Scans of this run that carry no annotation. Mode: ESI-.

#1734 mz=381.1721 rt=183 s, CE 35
# Dominant [30-100%]
89.9497, 97.8836, 167.9997, 176.9000, 238.2925, 242.0261, 244.8862, 335.3263, 381.1717

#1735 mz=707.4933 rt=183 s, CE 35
# Dominant [30-100%]
661.4938
# Intermediate [10-30%]
404.3287, 418.3437, 422.3386, 436.3546, 707.4843
# Minor [0-10%]
150.1329, 198.9708, 231.1145, 315.8107, 320.8583, 399.9482, 435.3155, 443.3169, 579.0871

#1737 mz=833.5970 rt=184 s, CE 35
# Dominant [30-100%]
787.5923
# Intermediate [10-30%]
548.4425, 578.4510
# Minor [0-10%]
97.0768, 99.1312, 130.0865, 151.0871, 156.1344, 168.1133, 205.0861, 271.8598, 333.0866, 360.9088, 425.2750, 530.4311

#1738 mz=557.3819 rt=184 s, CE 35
# Dominant [30-100%]
521.4057
# Intermediate [10-30%]
467.3419, 557.3806
# Minor [0-10%]
116.0500, 148.9557, 168.8623, 189.0685, 211.7937, 214.1546, 220.8218, 248.1395, 283.1767, 489.3897, 534.0789, 534.2252

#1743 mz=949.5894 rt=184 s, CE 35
# Dominant [30-100%]
100.9329, 158.9745, 188.9760, 195.9052, 265.0230, 282.9052, 305.9473, 348.9937, 472.4702, 799.0092
# Intermediate [10-30%]
111.8707, 115.9202, 117.9134, 133.0866, 142.1734

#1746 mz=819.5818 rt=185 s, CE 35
# Dominant [30-100%]
773.5767
# Intermediate [10-30%]
151.0869, 548.4410
# Minor [0-10%]
140.8395, 143.1717, 206.0625, 276.7093, 279.7618, 343.6991, 360.7956, 378.0065, 447.3561, 463.5011, 467.7215, 489.3928, 553.2344, 578.4491, 769.8123

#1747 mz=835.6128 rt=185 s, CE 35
# Dominant [30-100%]
790.6111
# Intermediate [10-30%]
533.4503, 550.4566, 551.4589
# Minor [0-10%]
102.9088, 127.0762, 130.0865, 151.0869, 151.9319, 168.1131, 204.0959, 234.2864, 240.9613, 249.9886, 291.9709, 388.8841, 581.4724, 616.8405

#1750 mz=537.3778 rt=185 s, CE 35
# Dominant [30-100%]
72.9926, 112.9847, 359.0959, 537.3792
# Intermediate [10-30%]
122.1192, 216.1471

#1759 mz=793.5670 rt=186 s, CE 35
# Dominant [30-100%]
747.5603
# Intermediate [10-30%]
504.4150, 522.4250, 552.4337
# Minor [0-10%]
105.9802, 107.0835, 129.0856, 168.1125, 168.1951, 171.1919, 173.9703, 266.0281, 388.8483, 395.7110, 680.0981

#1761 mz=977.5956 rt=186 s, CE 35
# Dominant [30-100%]
655.4191
# Intermediate [10-30%]
234.1518, 277.1790, 277.8911, 294.7735, 432.4693, 437.2534, 647.3854, 829.8397, 855.7818
# Minor [0-10%]
104.9770, 152.9035

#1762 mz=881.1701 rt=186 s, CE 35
# Dominant [30-100%]
97.1210, 104.9422, 118.1529, 184.8673, 195.2150, 219.1819, 223.0272, 225.0066, 255.0293, 299.0242, 765.5321

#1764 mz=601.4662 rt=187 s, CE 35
# Dominant [30-100%]
601.4666
# Minor [0-10%]
85.1144, 146.0350, 178.9702, 241.2464, 269.2467, 269.7081, 349.8472, 373.8443, 393.3725, 411.3826, 466.0265, 466.7754, 583.4547

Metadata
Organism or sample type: Homo sapiens
Mass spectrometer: Obitrap ID-X Tribrid
Sample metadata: material: tibial bone; method: HILIC, negative ESI, metabolomics; time: 834 days post-mortem; clinical group: deceased body donor; decomposition stage: Skeletonised
Title: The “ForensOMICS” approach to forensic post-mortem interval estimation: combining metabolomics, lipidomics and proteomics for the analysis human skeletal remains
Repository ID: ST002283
